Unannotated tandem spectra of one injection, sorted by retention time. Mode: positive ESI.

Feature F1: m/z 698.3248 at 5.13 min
97.0277 5
109.0282 100
110.0327 7
127.0384 30
135.1159 5
139.0376 13
141.0175 22
145.0485 12
159.0274 11
159.1181 6
163.0595 18
169.0491 65
170.0530 5
177.0399 8
187.0595 9
189.1641 7
195.1745 5
201.1645 7
203.1756 6
205.1598 6
211.0586 7
215.1765 6
219.1734 14
221.1929 4
223.0599 5
229.0687 25
263.1986 9
289.0909 11
381.3177 6
421.3451 24
422.3482 10
439.3577 46
440.3598 14
457.3667 43
458.3707 17
615.3945 4

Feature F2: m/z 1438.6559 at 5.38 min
109.0284 20
127.0384 6
139.0382 3
141.0178 4
145.0490 3
159.0281 2
163.0597 8
169.0491 81
170.0524 7
211.0593 9
271.0806 22
272.0840 3
321.0814 2
331.1019 100
332.1053 15
333.1073 3
421.3466 15
422.3502 5
439.3573 29
440.3607 9
457.3680 24
458.3707 7
597.3789 3
615.3890 6
616.3940 2
633.3996 3
651.4106 2

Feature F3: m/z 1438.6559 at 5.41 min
109.0287 32
127.0388 8
139.0374 4
141.0179 4
145.0472 4
159.0284 3
163.0589 7
169.0488 99
170.0516 9
177.0392 2
211.0596 11
219.1751 2
271.0809 24
272.0833 3
331.1017 100
332.1040 15
333.1056 2
339.0887 2
421.3465 16
422.3512 5
439.3564 29
440.3590 9
457.3672 24
458.3714 6
597.3768 3
615.3887 5
616.3928 2
633.3976 3
959.5035 2
981.5055 7
982.5053 4

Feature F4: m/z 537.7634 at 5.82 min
104.1074 12
125.0001 3
184.0726 100
185.0761 6
280.0612 2
481.0916 4
500.2469 3
500.3135 5
518.3235 29
519.3271 8
520.3392 3

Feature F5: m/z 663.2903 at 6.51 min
98.9835 5
155.0094 14
229.0464 7
326.0577 9
337.2708 100
338.2779 15
622.0289 44

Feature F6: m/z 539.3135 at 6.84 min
86.0982 5
104.1069 31
124.9961 4
146.9844 4
184.0728 100
337.2704 3
483.2469 34
484.2529 8
526.3284 6

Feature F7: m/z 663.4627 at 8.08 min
133.0838 3
184.0727 4
337.2791 3
622.0281 16
663.4674 100

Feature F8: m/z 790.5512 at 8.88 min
184.0727 100
185.0759 6
186.0770 2
265.2513 3
339.2891 4
341.3050 2
350.2672 3
352.2852 4
603.5350 76
604.5386 35
605.5459 10
606.5491 3
788.5187 2
788.6152 7

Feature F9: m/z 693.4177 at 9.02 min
184.0724 17
549.4872 2
675.4094 10
676.4066 3
693.4188 100

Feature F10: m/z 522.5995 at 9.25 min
184.0747 10
270.3134 5
381.3251 4
522.5953 100

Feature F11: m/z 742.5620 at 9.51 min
184.0727 100
185.0754 3
603.5345 15
604.5369 5

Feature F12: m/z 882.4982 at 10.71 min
184.0740 4
268.0010 3
283.0161 8
284.0018 4
303.9839 8
305.9806 100
306.9824 18
307.9803 4
575.5042 5
577.5132 5
578.5197 4
603.5394 2
880.5102 4
882.4936 49

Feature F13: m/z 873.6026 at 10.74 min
157.1015 4
184.0733 15
233.1732 2
268.0056 4
283.9959 4
322.0187 2
331.2106 4
389.2462 4
447.3016 2
505.3413 2
575.5062 2
578.5298 2
621.4177 3
679.4766 3
704.6550 2
737.5155 3
795.5352 2
873.6023 100

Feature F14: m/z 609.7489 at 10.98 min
310.3094 9
609.7450 100

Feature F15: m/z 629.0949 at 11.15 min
628.0832 4
628.4293 6
628.7618 100
629.0925 96
629.4282 50
629.5577 11

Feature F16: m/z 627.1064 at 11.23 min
117.0910 23
563.3862 17
623.0379 18
624.0359 100

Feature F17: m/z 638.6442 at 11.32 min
238.2529 4
240.2735 4
252.2664 29
270.2761 48
271.2801 11
284.2922 7
288.2930 10
354.3737 3
368.3872 17
369.3892 6
602.6301 8
620.6348 100
621.6368 37
622.6472 13
638.6521 9

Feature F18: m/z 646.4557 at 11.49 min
175.1343 7
252.2656 15
264.2688 100
265.2695 10
282.2795 25
409.2677 9
409.7708 10
438.2834 11
447.2939 13
467.3111 7
505.3434 8
632.6306 20

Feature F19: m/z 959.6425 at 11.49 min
87.0449 5
389.2420 4
475.2835 4
649.4023 4
707.4613 4
957.1694 6
959.6378 100

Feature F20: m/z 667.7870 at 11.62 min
666.7742 49
667.0245 4
667.1105 34
667.4526 97
667.7838 100
667.8594 5
668.1275 52

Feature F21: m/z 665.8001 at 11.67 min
380.2515 82
389.2505 100
438.2856 57
447.2893 45
452.2815 56
533.3314 51
563.3774 93
568.3671 48
591.3767 53
621.4286 52
651.4368 50

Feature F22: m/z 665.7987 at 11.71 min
117.0885 84
365.2282 59
409.2675 55
438.7853 77
447.2986 100
467.3088 55
467.8105 65
505.3369 79
525.3682 63
651.7672 81

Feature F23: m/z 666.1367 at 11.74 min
351.2252 80
380.2463 84
389.2452 65
467.8093 68
554.3579 67
621.4343 100

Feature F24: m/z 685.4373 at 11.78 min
685.2697 1
685.4361 100

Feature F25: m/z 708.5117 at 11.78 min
439.2027 9
495.2639 51
496.2741 22
497.2734 5
551.3306 81
552.3316 33
553.3367 6
607.3878 88
608.3943 37
609.4045 10
663.3784 7
663.4536 100
664.4569 33
665.4592 12
705.4832 5
705.8059 6
706.1401 4
708.5139 6

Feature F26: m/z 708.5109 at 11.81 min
439.2006 10
440.2030 3
495.2649 63
496.2701 20
497.2727 3
551.3304 85
552.3329 31
553.3358 5
607.3907 100
608.3939 48
609.3931 8
663.4531 87
664.4587 40
665.4621 5
708.5141 4

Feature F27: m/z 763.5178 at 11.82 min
101.0709 48
124.9991 2
184.0724 100
185.0774 6
760.5841 12
761.5889 6

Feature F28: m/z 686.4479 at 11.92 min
394.2396 6
447.2897 4
453.2858 4
539.3436 4
591.3578 4
671.1120 6
683.4234 7
686.4509 100

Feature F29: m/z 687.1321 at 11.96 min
175.1350 3
467.8189 3
505.3184 4
563.3821 4
670.7631 3
679.4512 3
685.4346 39
687.1354 100

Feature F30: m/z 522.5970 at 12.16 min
520.5820 5
522.5963 100

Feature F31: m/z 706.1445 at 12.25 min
409.2649 10
706.1473 100

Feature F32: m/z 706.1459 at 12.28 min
175.1292 5
409.2716 6
409.7594 6
674.6865 4
706.1482 100

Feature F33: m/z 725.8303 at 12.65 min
438.2948 5
685.4459 10
725.8303 100

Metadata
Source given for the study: food metagenome
Acquired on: maXis
Preparation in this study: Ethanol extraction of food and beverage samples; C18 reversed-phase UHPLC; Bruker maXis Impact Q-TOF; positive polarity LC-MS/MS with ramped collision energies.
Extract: ethanol
Method: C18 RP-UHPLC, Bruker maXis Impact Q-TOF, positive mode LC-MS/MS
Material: food and beverage
Study: Global Foodomics dataset 3500
Keywords: food
